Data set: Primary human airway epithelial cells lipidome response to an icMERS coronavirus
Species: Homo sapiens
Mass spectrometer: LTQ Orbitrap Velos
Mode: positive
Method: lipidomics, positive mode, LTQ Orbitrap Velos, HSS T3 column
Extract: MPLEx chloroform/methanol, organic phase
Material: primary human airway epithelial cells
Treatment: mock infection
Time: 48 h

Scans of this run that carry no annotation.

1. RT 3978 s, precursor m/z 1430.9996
575.6605:373;599.2849:357;768.9865:366;800.8514:467;810.8802:425;818.7568:385;832.2388:312;837.5865:558;838.5267:867;839.5707:350;843.5948:645;852.4940:421;853.6047:429;854.7998:385;855.6989:999;856.6864:700;857.7565:464;904.9952:515;1028.8914:342;1129.2847:646;1281.2173:289;1370.5239:402;1373.4370:398;1385.5354:338;1391.8448:408;1412.4122:719;1413.3867:464;1420.3547:334

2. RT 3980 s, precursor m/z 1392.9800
508.3693:999;597.9385:419;645.6007:173;647.5273:274;650.1221:425;763.6388:346;800.7802:301;831.7455:378;857.5918:708;872.7396:237;875.0649:137;1066.9730:252;1244.1453:511;1252.2816:207;1266.2246:556;1287.0598:319;1312.4265:224;1331.4576:962;1344.5914:510;1347.3866:277;1374.5657:754;1375.3979:798;1376.4186:165

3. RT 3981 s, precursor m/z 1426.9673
95.0857:61;106.9035:29;109.1009:35;121.1005:45;135.1157:41;176.9920:38;195.0025:26;237.2219:35;238.2231:29;256.9573:130;258.9646:25;265.2512:41;266.2529:30;274.9683:999;275.9713:166;276.9725:264;277.9775:28;549.4774:40;550.4778:29;575.4995:140;576.5044:345;577.5069:345;578.5121:183;579.5162:43;1185.3186:30;1268.6466:43;1297.3116:44;1300.8755:30

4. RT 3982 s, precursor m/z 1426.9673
548.5240:30;575.6080:148;576.6289:355;577.5868:368;578.6226:202;579.6389:57;604.6791:24;605.6769:46;821.7704:24;822.6090:46;823.6627:125;824.5913:82;825.5310:58;826.5238:26;832.5402:26;833.6423:38;834.6885:78;835.6448:36;849.5890:160;850.6266:622;851.6145:999;852.5884:863;853.6278:396;877.8280:65;878.6458:76;879.5856:130;880.7040:92;881.6919:70

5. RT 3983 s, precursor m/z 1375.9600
467.4392:409;570.6174:276;673.5311:329;693.9379:347;747.6751:554;754.7165:260;765.9901:336;772.6431:679;791.0522:261;805.8474:284;818.9664:261;826.4475:708;852.5134:395;856.2207:317;877.0443:353;995.6282:394;1084.3279:428;1206.3296:370;1210.1573:665;1220.0345:503;1230.4900:294;1300.1674:531;1315.5134:350;1329.4124:642;1332.2017:578;1344.2504:243;1357.4564:999;1358.4988:917

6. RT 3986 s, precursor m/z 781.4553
263.2886:16;291.3129:14;319.3815:12;340.0233:149;389.4684:387;407.4226:999;408.1945:15;763.3346:37;764.4581:256

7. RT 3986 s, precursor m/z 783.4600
211.1526:22;236.2499:15;263.2936:17;294.3094:21;305.3758:17;306.3715:14;340.0707:136;341.1085:74;342.1190:180;389.4515:439;392.4087:46;393.3732:41;407.4943:999;409.4747:722;410.4499:16;424.3612:17;581.9163:14;599.8625:69;723.7158:364;724.7169:140;725.7039:16;739.6211:24;753.5863:16;764.0597:53;765.0076:32;766.3315:778;767.0883:28;776.8730:29

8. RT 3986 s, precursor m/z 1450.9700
93.0698:12;95.0854:58;97.1010:22;107.0851:13;109.1008:35;121.1008:40;123.1164:17;135.1164:33;137.1319:12;149.1320:17;176.9920:38;195.0021:26;237.2206:32;256.9578:110;265.2514:42;266.2557:13;274.9685:999;275.9718:44;573.4858:47;574.4907:41;575.5012:220;576.5046:194;601.5173:185;602.5203:194;603.5331:43;604.5348:38;849.4651:13;876.4816:14

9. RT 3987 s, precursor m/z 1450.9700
547.5859:16;573.5969:78;574.6019:47;575.6160:355;576.6177:205;601.6194:370;602.6296:200;603.6516:74;604.5895:44;629.6651:20;630.6882:12;821.5531:44;822.5758:26;831.6085:38;832.6705:24;847.6125:205;848.6221:143;849.5975:866;850.5765:514;851.2655:23;857.6113:42;858.6437:29;875.6152:999;876.6046:596;877.6198:216;878.6199:129;903.6101:59;904.6688:32

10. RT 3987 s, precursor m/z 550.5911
95.0854:11;97.1010:7;109.1010:8;284.2943:112;294.3150:102;296.3304:103;298.3100:11;300.3253:17;532.5811:72;550.5844:999

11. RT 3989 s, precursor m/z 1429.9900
576.7109:418;577.5345:244;578.7253:474;579.6282:230;606.7282:198;663.7251:193;809.6416:235;816.7318:209;825.8899:211;837.6399:867;839.5507:183;843.7096:232;851.7446:317;852.7072:506;853.6617:972;854.7644:675;855.6060:999;869.5988:227;1051.5272:254;1175.9540:259;1183.2230:239;1206.0741:276;1354.1661:218;1368.0078:236;1396.5879:297;1411.5844:344;1412.4734:703;1421.4226:234

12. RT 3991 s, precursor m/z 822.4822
264.3318:86;454.3276:84;495.5500:83;500.5232:97;523.3159:96;538.2425:84;547.9508:95;548.6227:999;551.4661:91;566.6117:142;570.2316:95;602.6419:95;642.6804:450;660.8541:85;663.7622:156;678.4449:102;681.6814:182;724.8092:92;743.8076:110;763.2412:257;763.9767:133;764.7081:242;777.0710:103;779.7775:300;787.0063:214;803.9857:276;804.8629:591;805.7399:265

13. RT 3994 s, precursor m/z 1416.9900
573.7087:304;577.7607:181;725.6359:322;730.2847:223;794.5548:181;811.6377:179;830.6378:442;840.9065:760;841.7880:358;842.4343:423;843.6832:198;867.7404:570;869.5103:282;876.1931:214;901.3303:190;1128.8915:224;1143.3634:310;1156.3191:198;1162.6133:264;1193.2123:236;1203.0800:251;1256.0292:238;1358.2997:326;1372.5432:187;1381.3109:348;1398.3615:442;1399.3875:999;1400.4519:180

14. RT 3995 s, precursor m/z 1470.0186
575.6890:107;601.7242:162;603.7985:56;717.6669:70;825.5961:60;843.6195:86;851.4567:216;853.5673:584;869.6594:294;871.6091:967;875.6517:139;876.5818:255;877.6611:219;878.6514:205;879.6621:517;880.5372:83;881.6090:243;895.6166:67;896.7832:117;897.6985:999;899.0398:110;899.7334:217;1187.9838:94;1215.9476:146;1216.7854:98;1218.0060:107;1446.2446:98;1447.2435:107

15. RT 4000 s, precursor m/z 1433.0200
539.2963:316;575.6668:999;673.5618:452;809.8217:467;830.7953:622;832.0205:389;839.7031:539;841.7667:324;847.8909:653;849.5891:369;850.6799:471;853.6825:400;858.8289:769;859.7101:558;871.7175:715;872.6907:357;881.3173:402;1004.8384:356;1022.9702:419;1095.9784:451;1178.8673:526;1250.3893:432;1262.6149:356;1370.7681:351;1372.5553:430;1397.3406:377;1414.7754:742;1415.4946:846

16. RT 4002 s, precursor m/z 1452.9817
95.0854:33;109.1010:48;111.1157:30;121.1016:37;135.1164:61;237.2186:31;256.9575:83;265.2515:36;274.9685:999;275.9713:125;276.9729:259;290.9423:107;574.4963:28;575.4969:87;576.5037:193;577.5078:165;578.5108:81;601.5173:75;602.5203:84;603.5250:152;604.5303:149;605.5290:43;1084.5229:29;1262.5465:39;1268.4921:57;1297.1847:47;1309.4164:34;1322.7373:33

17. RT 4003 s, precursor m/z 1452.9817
565.1631:104;575.7042:317;576.7123:302;577.6880:396;578.5847:190;601.8727:93;602.6913:243;603.6661:492;604.7169:326;605.6678:175;606.7121:89;848.6044:196;849.6433:434;850.6351:983;851.6517:999;852.6777:629;853.7450:358;861.6770:171;865.6586:220;875.6500:112;876.6647:554;877.6333:788;878.5940:901;879.6981:872;880.7751:285;881.7219:119;1200.1121:91;1436.5530:131

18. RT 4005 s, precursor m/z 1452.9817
95.0852:54;96.0887:18;97.1008:17;109.1010:37;121.1008:30;135.1161:33;149.1320:21;176.9932:21;195.0031:26;256.9575:114;265.2514:30;266.2541:27;274.9684:999;275.9720:134;276.9724:120;573.4805:23;574.4879:45;575.4985:124;576.5042:193;577.5087:104;578.5096:49;601.5139:67;602.5189:150;603.5242:128;604.5305:103;605.5434:34;851.4822:19;1191.2053:24

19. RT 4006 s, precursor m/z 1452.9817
573.7460:47;574.6947:95;575.6052:287;576.6149:350;577.6122:235;578.6112:71;601.6537:134;602.6311:307;603.6797:383;604.6671:230;605.6785:67;822.6018:49;823.6863:53;833.6973:60;847.5599:89;848.6135:228;849.5746:587;850.5958:866;851.5793:738;852.5862:370;859.6400:63;875.5721:337;876.6132:718;877.5936:999;878.6208:695;879.7006:255;880.5750:102;904.7830:53

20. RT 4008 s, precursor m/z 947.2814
426.6509:117;601.6346:86;606.7780:108;626.0255:114;644.9520:91;691.8070:133;716.8285:95;719.3438:105;744.7019:138;763.9181:91;805.0315:92;807.0002:210;858.5454:156;862.1122:109;862.9662:321;870.9719:110;871.8527:98;886.5240:262;887.7426:754;888.9771:516;890.2072:141;900.9281:176;905.7274:116;911.4077:228;917.3022:122;929.1598:999;929.9979:509;931.1201:155

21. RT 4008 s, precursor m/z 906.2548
149.0445:470;167.0550:173;209.0110:14;221.0839:583;223.0625:21;225.0424:437;227.0216:26;239.0945:386;266.9974:14;281.0504:309;283.0296:15;285.0089:338;295.1026:49;299.0609:537;324.9847:16;326.9638:18;341.0167:380;342.9966:23;344.9756:95;355.0692:999;359.0275:927;373.0797:19;400.9838:114;415.0354:188;418.9940:100;429.0876:334;475.0013:47;489.0544:29

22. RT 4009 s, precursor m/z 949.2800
389.3188:109;502.8503:111;517.3462:93;587.8541:94;622.3982:86;649.7094:101;677.6102:131;725.7693:135;746.4937:95;762.3945:88;777.7832:96;782.8647:82;808.1097:110;809.1222:84;854.9536:124;865.0168:156;868.1426:95;873.0602:185;888.9834:190;889.8496:284;890.8529:90;891.7516:161;896.0603:113;898.0334:108;914.2028:230;930.8275:269;932.0436:999;940.7374:163

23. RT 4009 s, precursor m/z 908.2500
149.0445:759;167.0550:253;221.0839:829;222.0850:170;223.0799:150;225.0425:649;239.0943:492;240.0955:130;281.0504:373;283.0484:115;285.0090:356;299.0610:609;300.0611:214;301.0581:213;341.0167:402;342.0178:169;343.0154:199;355.0692:999;356.0696:460;357.0663:481;359.0275:902;360.0282:379;361.0249:480;415.0362:164;417.0328:154;429.0878:250;430.0898:139;431.0864:234

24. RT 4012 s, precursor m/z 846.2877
149.0444:558;167.0549:220;184.0728:252;185.0759:11;207.0311:19;209.0108:52;221.0838:999;225.0423:884;227.0209:45;239.0942:616;281.0504:287;285.0083:39;295.1023:346;299.0607:467;313.1130:60;341.0154:16;355.0688:130;359.0259:34;369.1206:116;429.0886:12

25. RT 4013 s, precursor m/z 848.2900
149.0444:701;150.0430:49;151.0411:84;167.0549:241;184.0729:85;209.0115:55;221.0836:999;222.0845:225;223.0803:218;225.0422:844;226.0423:207;227.0382:199;239.0942:641;240.0948:141;241.0907:137;281.0499:252;282.0512:89;283.0472:92;295.1020:230;296.1018:89;297.0986:73;299.0608:370;300.0619:134;301.0570:154;355.0702:68;357.0678:50;369.1179:53;371.1204:37

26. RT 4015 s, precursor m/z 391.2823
71.0913:133;113.1138:321;149.0362:999;167.0203:192;251.1643:10;259.7496:11;261.0780:209;279.1820:949;373.3815:42

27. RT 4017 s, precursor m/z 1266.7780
429.3105:239;533.3781:235;560.5835:268;641.5615:243;655.5117:267;657.5925:787;665.6138:272;680.9559:238;682.7428:379;684.4672:245;693.6631:501;706.7812:313;709.6476:213;766.5739:324;931.8230:217;937.9430:272;1106.9788:893;1121.7823:208;1207.0106:271;1208.2291:443;1210.1814:245;1227.5127:556;1236.3329:424;1239.5205:248;1249.4761:441;1250.5341:999;1251.3546:566;1258.5273:491

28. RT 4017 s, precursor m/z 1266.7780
473.4678:218;571.8225:204;580.6226:256;599.6678:207;656.7670:390;662.6609:281;666.5861:256;680.7083:745;681.8177:560;682.7744:337;683.5589:589;879.1488:358;917.9424:204;982.6569:259;987.1282:501;998.1228:387;1006.3555:273;1027.0272:278;1063.4575:332;1105.9308:772;1167.1345:438;1174.2667:202;1207.6659:297;1213.2611:399;1230.7986:280;1248.5825:999;1249.3175:769;1261.4653:275

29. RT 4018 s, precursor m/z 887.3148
98.0586:42;134.9828:40;173.9199:46;184.0728:999;204.8810:39;281.0420:42;283.0181:58;322.8882:39;370.8985:41;447.4841:46;590.7318:42;799.5278:83;800.5318:133;846.0778:50

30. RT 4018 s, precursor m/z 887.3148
184.1149:173;283.1159:110;603.7277:97;604.8835:108;617.8739:80;630.4061:85;715.7618:70;745.7953:106;775.3921:68;799.7026:457;800.7653:327;802.8375:67;805.7340:72;814.9552:69;825.0529:70;826.8282:321;827.9014:268;828.9955:161;842.3860:75;843.4639:87;850.9983:92;852.1942:84;853.0448:72;856.0560:99;857.7615:72;869.0083:986;869.9049:999;871.0100:106

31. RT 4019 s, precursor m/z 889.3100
408.8426:103;507.2592:100;577.7229:96;603.8580:88;615.6569:211;618.7583:133;693.2797:130;788.0756:95;796.9742:104;801.1382:118;801.8225:641;802.8210:616;804.9067:180;815.9746:123;829.0128:131;830.0651:273;831.8494:127;845.9437:90;854.1431:151;855.0223:218;857.9531:107;858.9233:108;871.0347:999;872.0260:940;873.2668:134;880.0991:119;881.1134:126;882.0947:95

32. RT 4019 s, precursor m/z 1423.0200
547.6063:150;573.5618:234;574.6898:296;575.6534:324;576.7441:228;601.8049:74;821.4736:260;822.7032:74;827.6012:162;828.6785:80;829.9292:96;845.6047:360;846.5862:213;847.6433:990;848.5951:562;849.6946:999;850.7139:672;855.7406:116;856.6970:161;873.8046:222;874.8107:264;875.7307:272;876.6490:113;1141.8090:101;1158.8026:64;1168.9318:63;1370.3521:61;1405.0406:123

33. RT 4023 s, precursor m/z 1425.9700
547.5908:10;548.6517:16;549.6058:235;575.6326:392;576.6260:137;577.5851:317;578.3324:15;603.6304:249;604.5951:21;805.5073:29;821.5485:34;822.5908:54;823.5929:543;824.5861:20;831.5684:50;832.5745:14;833.7163:51;849.5985:999;850.5959:400;851.5895:874;852.2910:48;859.6591:40;876.7804:28;877.6351:705;878.5927:47;879.6445:27

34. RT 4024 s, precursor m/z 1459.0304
575.6486:389;603.7193:362;786.7321:433;837.5652:565;850.6139:379;852.5804:999;853.6198:572;854.4855:528;855.6403:318;857.9116:469;867.6422:805;868.6617:308;871.6299:662;880.8660:393;883.7223:570;884.3920:596;885.6656:533;891.5391:467;893.5430:302;898.7124:798;899.7164:664;1214.7158:335;1399.3135:521;1426.2267:548;1440.8722:654;1441.5527:408;1442.5167:411;1448.3523:352

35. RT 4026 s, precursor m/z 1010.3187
91.0373:42;106.9065:60;138.9487:41;141.9324:49;184.0719:158;194.0523:47;237.0783:999;238.0791:239;308.1852:53;312.7433:47;380.3754:47;389.6692:46;529.4000:51;665.9199:49;671.9987:51;723.9868:47;805.7477:47;992.9410:54

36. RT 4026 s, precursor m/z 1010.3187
237.0545:873;238.1102:250;311.1902:89;341.1650:88;355.1589:150;356.1519:101;371.2101:75;408.3056:731;409.2914:82;429.3279:87;459.2221:79;533.2987:109;575.6288:138;603.6562:999;604.6443:247;672.6893:125;673.5743:101;756.4189:90;904.4983:86;924.0358:91;950.6957:112;951.5597:107;952.3420:93;953.1683:87;973.6827:76;992.9921:369;994.0345:735;995.0958:95

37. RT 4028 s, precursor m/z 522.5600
504.5841:999

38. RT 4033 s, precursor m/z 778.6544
731.6764:57;735.8053:15;743.6852:999;744.4302:35;759.9564:17;760.8860:144;761.7240:180;762.6027:10

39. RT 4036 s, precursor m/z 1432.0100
578.6188:349;604.4150:373;605.6813:592;768.0295:427;798.0159:247;830.2079:573;837.6553:501;854.7312:685;855.6492:488;881.9451:267;883.5591:491;885.6661:734;914.5580:511;1097.1405:303;1100.2886:233;1119.6293:638;1125.3195:723;1276.5555:277;1330.8123:373;1347.4108:742;1370.6753:504;1372.4437:999;1374.3005:350;1388.1194:301;1396.1840:342;1402.0656:570;1414.4513:283;1423.3347:791

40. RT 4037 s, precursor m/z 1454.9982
575.7165:130;576.6137:296;577.6458:398;578.6649:203;579.7397:26;603.7274:162;604.6570:309;605.8114:290;606.7309:170;607.7047:33;833.7987:47;834.8899:78;849.7815:212;850.7338:567;851.6819:841;852.6615:904;853.7217:300;861.6476:108;862.8323:44;863.7240:72;877.6943:196;878.6565:548;879.6959:999;880.6576:820;881.7617:383;1192.2345:40;1437.3687:25;1438.3481:48

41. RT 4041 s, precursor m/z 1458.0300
367.7222:177;573.6991:210;604.4323:720;605.6572:417;608.7261:167;851.0115:198;852.3302:699;853.6337:999;855.7761:290;857.7131:355;864.7388:465;865.5110:251;877.7600:299;878.7998:252;879.6996:180;880.7845:544;881.8015:178;882.6624:714;883.4309:228;891.8300:198;894.6462:168;1001.6277:202;1051.7357:239;1178.0649:272;1217.9706:162;1328.8511:197;1398.4817:153;1440.6261:444

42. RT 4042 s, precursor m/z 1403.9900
489.5906:75;551.6509:137;606.7433:74;629.6160:77;763.8770:81;817.9082:266;819.2172:154;843.0311:129;843.9629:143;854.6426:91;881.5730:123;896.5087:158;939.1765:85;966.1346:341;1218.2419:71;1219.3129:100;1235.0851:99;1265.3496:131;1271.4254:99;1300.7444:126;1308.7124:79;1341.8965:85;1358.5398:76;1360.4305:133;1368.1747:192;1375.1790:123;1386.3678:999;1387.2500:141

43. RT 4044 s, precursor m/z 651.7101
231.1426:124;273.2760:130;296.3019:103;301.1688:46;323.3395:132;327.2805:56;328.3805:165;339.4217:41;353.3854:40;355.4359:107;367.4230:43;483.4956:39;525.2522:46;539.5842:41;564.7840:681;591.7663:75;593.6236:68;594.6947:44;595.5280:55;604.5859:89;605.8285:48;615.7527:66;616.7108:63;619.6682:53;632.6163:87;633.7244:999;634.6150:468;635.5105:68

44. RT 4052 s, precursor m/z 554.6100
535.8809:999;536.8838:48

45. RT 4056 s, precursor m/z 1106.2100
296.3298:34;297.3336:32;535.5968:17;552.6059:498;553.6091:999;554.6123:507

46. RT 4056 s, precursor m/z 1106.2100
552.7754:501;553.7328:999;554.6960:478;555.4266:20

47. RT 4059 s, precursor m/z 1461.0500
575.7751:155;576.6017:176;589.6525:208;849.9778:193;850.6924:84;854.5898:211;855.7617:183;858.6925:153;859.5809:185;860.7924:219;867.6323:367;868.7349:268;871.6301:192;873.9333:210;884.6544:95;885.7383:549;886.6266:464;887.6416:254;900.8292:128;1279.5463:92;1295.3405:83;1314.6465:139;1374.6897:87;1376.1177:999;1401.0940:90;1422.4585:75;1443.0990:258;1444.1525:145

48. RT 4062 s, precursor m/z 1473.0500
575.6101:118;601.7684:67;603.6387:97;744.6448:58;773.5948:85;852.6410:94;853.6975:662;854.6083:132;855.7502:80;870.8418:200;871.6498:999;872.5457:264;877.7759:480;878.6146:319;879.9087:92;880.7141:131;881.6692:553;882.6885:97;897.5457:285;898.7362:261;899.7188:662;908.7321:82;1193.1481:61;1206.4951:128;1216.0930:100;1216.8453:102;1454.9032:71;1455.9047:87

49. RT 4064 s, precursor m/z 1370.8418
476.3975:176;489.4452:181;521.6903:185;533.4655:362;643.7780:150;756.6365:156;769.9147:371;784.6730:218;786.0474:145;795.2499:217;796.6272:267;805.6096:251;811.8337:147;823.7587:572;849.6951:210;991.4697:194;1042.1156:215;1108.0890:155;1192.3802:168;1199.1642:164;1205.1991:143;1237.3979:171;1311.4879:186;1312.4072:735;1314.3326:236;1353.4880:999;1354.3705:240;1362.2732:276

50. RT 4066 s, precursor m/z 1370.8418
575.7407:148;605.8038:124;639.8293:172;646.6429:173;668.8676:126;730.9767:124;749.7594:139;767.2574:173;768.7380:339;770.2566:245;796.0421:159;823.6755:336;824.8705:237;849.0142:174;849.7856:175;850.7184:281;976.9572:142;1032.8627:120;1055.0790:188;1105.0283:149;1113.9539:129;1208.4266:150;1224.4500:199;1239.9401:207;1286.0942:167;1311.2977:385;1339.4215:152;1353.2301:999

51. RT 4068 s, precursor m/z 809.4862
340.0777:131;435.5255:999;749.7780:16;750.7130:26;791.0748:13;792.3851:251
